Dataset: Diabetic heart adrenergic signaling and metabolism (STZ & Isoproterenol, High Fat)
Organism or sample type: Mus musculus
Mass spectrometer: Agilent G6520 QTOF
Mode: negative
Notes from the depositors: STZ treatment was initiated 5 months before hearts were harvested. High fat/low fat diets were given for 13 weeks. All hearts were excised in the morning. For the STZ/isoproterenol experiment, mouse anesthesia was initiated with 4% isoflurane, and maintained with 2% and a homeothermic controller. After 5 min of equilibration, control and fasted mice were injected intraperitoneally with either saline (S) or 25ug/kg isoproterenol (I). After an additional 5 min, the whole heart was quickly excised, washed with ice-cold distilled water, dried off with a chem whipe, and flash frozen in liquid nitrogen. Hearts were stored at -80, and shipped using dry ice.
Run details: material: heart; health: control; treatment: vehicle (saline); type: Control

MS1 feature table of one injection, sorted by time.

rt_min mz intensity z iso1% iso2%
4.96 269.223 1.9e3 - - -
4.96 937.978 8.5e2 - - -
4.98 237.140 1.3e3 - - -
5.00 236.094 2.2e3 - - -
5.00 220.136 1.4e3 - - -
5.00 264.046 1.3e3 - - -
5.00 193.114 1.2e3 - - -
5.00 221.060 9.7e2 - - -
5.00 380.076 9.3e2 - - -
5.01 271.216 3.3e3 1 26 -
5.03 354.332 1.6e3 - - -
5.03 312.214 1.6e3 - - -
5.03 646.589 1.2e3 - - -
5.03 271.104 1.0e3 - - -
5.05 436.149 2.7e3 - - -
5.05 365.220 1.7e3 - - -
5.05 318.049 1.4e3 - - -
5.05 216.158 1.3e3 - - -
5.05 237.136 1.0e3 - - -
5.05 823.557 8.2e2 - - -
5.06 341.064 2.5e3 - - -
5.06 168.999 2.4e3 - - -
5.06 98.002 1.7e3 - - -
5.06 938.965 1.0e3 - - -
5.06 381.103 1.0e3 - - -
5.06 805.519 8.6e2 - - -
5.06 845.518 8.5e2 - - -
5.06 225.174 8.2e2 - - -
5.06 132.059 8.0e2 - - -
5.10 150.034 1.4e3 - - -
5.10 313.217 1.0e3 - - -
5.11 228.071 3.8e3 - - -
5.11 452.123 8.9e2 - - -
5.13 993.552 2.1e3 - - -
5.13 995.556 1.3e3 - - -
5.13 442.125 9.3e2 - - -
5.13 802.544 8.2e2 - - -
5.15 748.487 1.5e3 - - -
5.15 834.502 9.0e2 - - -
5.16 898.464 2.0e3 1 59 -
